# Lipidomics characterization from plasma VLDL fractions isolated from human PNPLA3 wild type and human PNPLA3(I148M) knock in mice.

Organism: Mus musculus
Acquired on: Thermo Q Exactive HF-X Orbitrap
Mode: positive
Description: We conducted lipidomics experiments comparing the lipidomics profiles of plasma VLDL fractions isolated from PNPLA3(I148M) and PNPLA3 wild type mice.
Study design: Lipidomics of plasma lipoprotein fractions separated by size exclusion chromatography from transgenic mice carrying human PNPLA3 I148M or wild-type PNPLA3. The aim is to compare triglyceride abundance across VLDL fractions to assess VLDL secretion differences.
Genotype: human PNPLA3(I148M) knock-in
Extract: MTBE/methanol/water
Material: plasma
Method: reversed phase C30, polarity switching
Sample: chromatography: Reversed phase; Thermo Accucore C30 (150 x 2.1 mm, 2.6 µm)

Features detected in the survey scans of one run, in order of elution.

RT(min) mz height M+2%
24.61 989.863 3.3e5 -
24.61 686.656 1.9e5 -
24.61 277.202 1.7e5 -
24.61 258.156 1.6e5 -
24.62 1022.103 1.7e5 -
24.62 339.214 1.6e5 -
24.62 730.657 1.6e5 -
24.62 354.285 1.5e5 -
24.62 361.233 1.4e5 -
24.64 360.324 2.3e5 -
24.64 571.462 2.0e5 -
24.64 217.120 2.0e5 -
24.64 233.101 1.9e5 -
24.64 475.394 1.5e5 -
24.64 801.495 1.5e5 -
24.64 272.186 1.5e5 -
24.64 309.153 1.3e5 -
24.64 414.270 1.3e5 -
24.65 1049.131 2.1e5 -
24.65 325.260 1.4e5 -
24.65 252.181 1.4e5 -
24.65 1071.941 1.3e5 -
24.65 250.130 1.3e5 -
24.66 524.368 2.0e5 -
24.66 452.358 1.7e5 -
24.66 281.234 1.7e5 -
24.66 815.717 1.4e5 -
24.68 831.711 1.6e5 -
24.69 743.678 1.6e5 -
24.69 232.166 1.5e5 -
24.69 201.123 1.4e5 -
24.71 393.260 1.3e5 -
24.72 787.688 3.1e5 -
24.72 744.674 2.0e5 -
24.72 323.183 1.9e5 -
24.72 765.720 1.8e5 -
24.72 791.690 1.6e5 -
24.74 224.150 1.7e5 -
24.75 666.602 1.4e5 -
24.75 430.364 1.3e5 -
24.77 726.612 3.1e5 -
24.77 1155.156 1.6e5 -
24.78 432.238 2.1e5 -
24.78 263.112 1.9e5 -
24.78 251.125 1.6e5 -
24.78 309.167 1.1e5 -
24.80 278.269 1.6e5 -
24.80 252.145 1.6e5 -
24.80 272.186 1.6e5 -
24.80 235.192 1.5e5 -
24.80 322.272 1.4e5 -
24.80 226.155 1.4e5 -
24.80 453.398 1.2e5 -
24.80 420.347 1.2e5 -
24.81 469.394 1.6e5 -
24.82 248.124 2.4e5 -
24.82 202.144 2.4e5 -
24.82 235.118 1.9e5 -
24.82 273.131 1.6e5 -
24.82 225.207 1.2e5 -
24.84 746.661 2.2e5 -
24.84 496.385 2.0e5 -
24.84 381.340 1.5e5 -
24.85 338.218 2.0e5 -
24.85 327.178 1.8e5 -
24.85 245.136 1.4e5 -
24.85 769.693 1.4e5 -
24.85 339.214 1.4e5 -
24.87 830.710 2.0e5 -
24.87 264.181 1.4e5 -
24.87 638.628 1.4e5 -
24.87 1100.094 1.3e5 -
24.88 271.176 1.9e5 -
24.88 369.349 1.5e5 -
24.88 293.172 1.5e5 -
24.88 413.324 1.4e5 -
24.88 257.172 1.3e5 -
24.90 986.890 3.3e5 -
24.90 218.108 1.6e5 -
24.90 361.233 1.4e5 -
24.91 248.187 2.1e5 -
24.91 210.085 1.9e5 -
24.91 321.264 1.8e5 -
24.91 224.841 1.8e5 -
24.91 668.618 1.7e5 -
24.91 212.176 1.6e5 -
24.91 243.170 1.4e5 -
24.91 351.214 1.4e5 -
24.91 875.755 1.2e5 -
24.93 215.175 2.3e5 -
24.93 993.068 2.3e5 -
24.93 305.158 1.5e5 -
24.93 238.116 1.2e5 -
24.94 1154.153 1.3e5 -
24.96 689.643 1.5e5 -
24.96 252.181 1.5e5 -
24.97 551.241 3.3e5 -
24.97 785.688 2.5e5 -
24.97 291.254 1.8e5 -
24.97 339.251 1.8e5 -
